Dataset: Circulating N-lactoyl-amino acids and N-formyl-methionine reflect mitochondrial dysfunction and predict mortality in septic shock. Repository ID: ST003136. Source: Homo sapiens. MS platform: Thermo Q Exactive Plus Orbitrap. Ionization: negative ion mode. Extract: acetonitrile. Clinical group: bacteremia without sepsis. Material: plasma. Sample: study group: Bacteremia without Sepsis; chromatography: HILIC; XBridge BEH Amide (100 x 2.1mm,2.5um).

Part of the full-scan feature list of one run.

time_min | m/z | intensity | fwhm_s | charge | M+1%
4.61 | 129.019 | 9.2e5 | 8 | - | -
4.61 | 303.669 | 8.4e5 | 6 | 2 | 40
4.61 | 147.030 | 8.2e5 | 8 | - | -
4.61 | 171.041 | 6.8e5 | 6 | - | -
4.61 | 147.066 | 4.3e5 | 6 | - | -
4.61 | 211.001 | 3.9e5 | 5 | - | -
4.61 | 434.021 | 3.8e5 | 9 | 1 | 16
4.61 | 132.996 | 2.3e5 | 11 | - | -
4.61 | 255.087 | 2.0e5 | 4 | - | -
4.61 | 430.005 | 2.0e5 | 7 | - | -
4.61 | 259.013 | 1.8e5 | 5 | - | -
4.61 | 811.046 | 1.2e5 | 6 | - | -
4.61 | 608.344 | 1.2e5 | 6 | - | -
4.61 | 255.035 | 9.2e4 | 12 | - | -
4.61 | 223.009 | 9.2e4 | 6 | - | -
4.61 | 152.006 | 6.1e4 | 8 | - | -
4.61 | 322.114 | 5.3e4 | 10 | - | -
4.61 | 150.002 | 4.7e4 | 8 | - | -
4.61 | 263.058 | 4.2e4 | 9 | - | -
4.61 | 324.058 | 4.1e4 | 5 | - | -
4.61 | 384.102 | 3.8e4 | 20 | - | -
4.63 | 539.139 | 1.1e6 | 7 | 1 | 25
4.63 | 412.039 | 7.8e5 | 7 | 1 | 15
4.63 | 302.660 | 4.9e5 | 7 | 2 | 43
4.63 | 437.034 | 4.5e5 | 7 | 1 | 18
4.63 | 157.025 | 3.5e5 | 5 | - | -
4.63 | 296.099 | 3.5e5 | 10 | 1 | 11
4.63 | 410.060 | 3.3e5 | 7 | 1 | 14
4.63 | 316.051 | 3.0e5 | 7 | - | -
4.63 | 368.049 | 2.7e5 | 7 | - | -
4.63 | 212.002 | 2.5e5 | 7 | - | -
4.63 | 319.020 | 2.5e5 | 7 | - | -
4.63 | 113.036 | 1.8e5 | 15 | - | -
4.63 | 789.065 | 1.7e5 | 5 | - | -
4.63 | 124.023 | 1.5e5 | 7 | - | -
4.63 | 393.045 | 1.5e5 | 6 | - | -
4.63 | 282.996 | 1.4e5 | 5 | - | -
4.63 | 195.034 | 1.4e5 | 7 | - | -
4.63 | 168.012 | 1.1e5 | 6 | - | -
4.63 | 163.008 | 9.4e4 | 6 | - | -
4.63 | 432.002 | 8.7e4 | 7 | - | -
4.63 | 208.006 | 8.2e4 | 7 | - | -
4.63 | 366.033 | 8.2e4 | 6 | - | -
4.63 | 110.007 | 8.0e4 | 6 | - | -
4.63 | 745.074 | 8.0e4 | 5 | - | -
4.63 | 874.153 | 7.7e4 | 5 | - | -
4.63 | 123.997 | 7.4e4 | 7 | - | -
4.63 | 318.012 | 7.2e4 | 5 | - | -
4.63 | 476.032 | 6.9e4 | 8 | - | -
4.63 | 123.902 | 5.7e4 | 31 | - | -
4.63 | 282.067 | 5.1e4 | 5 | - | -
4.63 | 440.034 | 5.0e4 | 8 | - | -
4.63 | 98.007 | 4.4e4 | 5 | - | -
4.63 | 334.061 | 3.8e4 | 5 | - | -
4.63 | 113.061 | 3.7e4 | 17 | - | -
4.65 | 416.010 | 6.3e5 | 8 | 1 | 14
4.65 | 299.098 | 5.6e5 | 11 | 1 | 12
4.65 | 326.124 | 5.0e5 | 6 | 1 | 18
4.65 | 94.981 | 3.0e5 | 8 | - | -
4.65 | 511.107 | 2.1e5 | 5 | - | -
4.65 | 332.145 | 2.0e5 | 7 | - | -
4.65 | 180.059 | 1.9e5 | 11 | - | -
4.65 | 282.033 | 1.8e5 | 7 | - | -
4.65 | 215.104 | 1.6e5 | 6 | - | -
4.65 | 301.653 | 1.4e5 | 5 | 2 | 26
4.65 | 324.130 | 1.2e5 | 6 | - | -
4.65 | 325.077 | 1.1e5 | 8 | - | -
4.65 | 282.083 | 1.1e5 | 7 | - | -
4.65 | 148.041 | 1.1e5 | 11 | - | -
4.65 | 205.052 | 1.0e5 | 6 | - | -
4.65 | 529.118 | 8.7e4 | 5 | - | -
4.65 | 497.128 | 7.9e4 | 8 | - | -
4.65 | 217.119 | 7.8e4 | 7 | - | -
4.65 | 313.114 | 5.7e4 | 8 | - | -
4.65 | 255.072 | 5.7e4 | 5 | - | -
4.65 | 310.114 | 5.2e4 | 5 | - | -
4.65 | 250.075 | 5.2e4 | 14 | - | -
4.65 | 185.093 | 5.1e4 | 7 | - | -
4.65 | 159.077 | 4.5e4 | 5 | - | -
4.65 | 192.034 | 3.9e4 | 12 | - | -
4.65 | 196.994 | 3.5e4 | 8 | - | -
4.65 | 244.031 | 3.5e4 | 5 | - | -
4.67 | 113.024 | 7.7e5 | 9 | - | -
4.67 | 283.030 | 7.7e5 | 7 | - | -
4.67 | 154.062 | 6.1e5 | 6 | - | -
4.67 | 331.070 | 6.0e5 | 9 | - | -
4.67 | 324.094 | 4.4e5 | 12 | - | -
4.67 | 334.126 | 3.4e5 | 5 | - | -
4.67 | 198.113 | 2.4e5 | 5 | - | -
4.67 | 344.135 | 1.7e5 | 6 | - | -
4.67 | 173.082 | 1.4e5 | 11 | - | -
4.67 | 145.062 | 8.8e4 | 7 | - | -
4.67 | 178.072 | 8.8e4 | 6 | - | -
4.67 | 431.984 | 5.5e4 | 8 | - | -
4.67 | 210.077 | 5.3e4 | 6 | - | -
4.67 | 402.113 | 5.0e4 | 11 | - | -
4.67 | 76.970 | 4.9e4 | 8 | - | -
4.67 | 372.020 | 4.5e4 | 6 | - | -
4.67 | 606.328 | 4.4e4 | 11 | - | -
4.67 | 437.992 | 4.3e4 | 8 | - | -
4.69 | 213.113 | 1.4e5 | 6 | - | -
4.69 | 158.046 | 1.2e5 | 6 | - | -
4.69 | 181.009 | 1.2e5 | 6 | - | -
4.69 | 225.088 | 9.0e4 | 7 | - | -
4.69 | 132.030 | 7.8e4 | 14 | - | -
4.69 | 122.024 | 5.9e4 | 8 | - | -
4.69 | 191.056 | 4.4e4 | 20 | - | -
4.69 | 129.075 | 4.1e4 | 5 | - | -
4.69 | 192.088 | 4.0e4 | 11 | - | -
4.69 | 123.056 | 3.6e4 | 27 | - | -
4.71 | 85.004 | 7.4e5 | 63 | - | -
4.71 | 209.057 | 4.0e5 | 7 | - | -
4.71 | 599.049 | 1.1e5 | 5 | - | -
4.71 | 276.090 | 5.0e4 | 6 | - | -
4.71 | 173.093 | 4.3e4 | 6 | - | -
4.71 | 354.104 | 4.0e4 | 7 | - | -
4.71 | 408.131 | 3.8e4 | 6 | - | -
4.71 | 138.020 | 3.6e4 | 17 | - | -
4.73 | 142.087 | 8.8e5 | 7 | 1 | 7
4.73 | 204.014 | 3.2e5 | 11 | - | -
4.73 | 269.060 | 2.8e5 | 8 | 1 | 19
4.73 | 577.068 | 1.6e5 | 9 | 1 | 35
4.73 | 226.058 | 1.5e5 | 9 | - | -
4.73 | 283.078 | 1.1e5 | 6 | - | -
4.73 | 266.014 | 7.7e4 | 8 | - | -
4.73 | 490.072 | 7.5e4 | 7 | - | -
4.73 | 533.077 | 5.1e4 | 5 | - | -
4.73 | 189.077 | 4.3e4 | 5 | - | -
4.73 | 140.072 | 4.0e4 | 5 | - | -
4.75 | 403.122 | 2.3e5 | 6 | - | -
4.75 | 727.439 | 2.2e5 | 6 | - | -
4.75 | 452.077 | 2.0e5 | 9 | 1 | 23
4.75 | 259.013 | 1.7e5 | 7 | - | -
4.75 | 201.113 | 1.1e5 | 5 | - | -
4.75 | 199.072 | 8.7e4 | 9 | - | -
4.75 | 205.044 | 7.8e4 | 7 | - | -
4.75 | 211.072 | 6.5e4 | 6 | - | -
4.77 | 468.171 | 7.8e5 | 6 | 1 | 19
4.77 | 171.041 | 6.0e5 | 7 | - | -
4.77 | 646.321 | 5.6e5 | 7 | 1 | 37
4.77 | 214.102 | 4.2e5 | 5 | - | -
4.77 | 211.001 | 3.5e5 | 7 | - | -
4.77 | 356.099 | 3.4e5 | 6 | 1 | 22
4.77 | 327.065 | 3.4e5 | 7 | - | -
4.77 | 343.187 | 1.8e5 | 5 | - | -
4.77 | 466.205 | 1.4e5 | 5 | - | -
4.77 | 163.040 | 1.2e5 | 9 | - | -
4.77 | 198.023 | 1.1e5 | 7 | - | -
4.77 | 162.023 | 9.9e4 | 7 | - | -
4.77 | 106.044 | 9.1e4 | 6 | - | -
4.77 | 396.119 | 6.4e4 | 6 | - | -
4.77 | 93.035 | 5.4e4 | 6 | - | -
4.77 | 84.029 | 5.0e4 | 47 | - | -
4.77 | 127.051 | 5.0e4 | 14 | - | -
4.77 | 135.971 | 4.0e4 | 11 | - | -
4.77 | 284.268 | 3.6e4 | 13 | - | -
4.79 | 360.130 | 9.0e5 | 6 | 1 | 19
4.79 | 71.014 | 7.6e5 | 6 | - | -
4.79 | 365.071 | 6.7e5 | 7 | 1 | 11
4.79 | 385.088 | 4.2e5 | 7 | 1 | 11
4.79 | 262.069 | 4.0e5 | 7 | 1 | 13
4.79 | 112.015 | 3.4e5 | 8 | - | -
4.79 | 401.697 | 2.8e5 | 7 | 2 | 41
4.79 | 339.056 | 2.7e5 | 12 | - | -
4.79 | 122.000 | 2.2e5 | 8 | - | -
4.79 | 140.023 | 2.1e5 | 9 | - | -
4.79 | 322.065 | 1.8e5 | 6 | - | -
4.79 | 397.116 | 1.6e5 | 11 | - | -
4.79 | 166.003 | 1.4e5 | 8 | - | -
4.79 | 673.192 | 1.3e5 | 5 | - | -
4.79 | 410.147 | 1.2e5 | 6 | - | -
4.79 | 383.122 | 1.1e5 | 5 | - | -
4.79 | 277.074 | 1.0e5 | 12 | - | -
4.79 | 305.039 | 9.3e4 | 7 | - | -
4.79 | 851.341 | 9.1e4 | 6 | 1 | 31
4.79 | 88.988 | 8.7e4 | 11 | - | -
4.79 | 181.064 | 7.0e4 | 5 | - | -
4.79 | 362.095 | 6.6e4 | 7 | - | -
4.79 | 157.050 | 6.3e4 | 19 | - | -
4.79 | 427.161 | 5.4e4 | 5 | - | -
4.79 | 180.701 | 5.4e4 | 5 | - | -
4.79 | 467.090 | 4.6e4 | 6 | - | -
4.79 | 97.018 | 4.6e4 | 5 | - | -
4.81 | 264.035 | 5.7e5 | 8 | 1 | 7
4.81 | 82.954 | 5.4e5 | 20 | - | -
4.81 | 217.083 | 5.2e5 | 7 | - | -
4.81 | 592.074 | 3.8e5 | 6 | - | -
4.81 | 111.031 | 3.6e5 | 8 | - | -
4.81 | 324.072 | 3.0e5 | 8 | - | -
4.81 | 147.030 | 2.8e5 | 7 | - | -
4.81 | 239.991 | 2.0e5 | 7 | - | -
4.81 | 403.027 | 1.7e5 | 6 | - | -
4.81 | 612.227 | 1.1e5 | 5 | - | -
4.81 | 590.109 | 1.0e5 | 5 | - | -
4.81 | 202.049 | 9.3e4 | 6 | - | -
4.81 | 409.035 | 7.8e4 | 4 | - | -
4.81 | 332.079 | 7.5e4 | 12 | - | -
4.81 | 608.049 | 7.1e4 | 5 | - | -
4.81 | 166.013 | 6.7e4 | 7 | - | -
4.81 | 346.038 | 6.6e4 | 7 | - | -
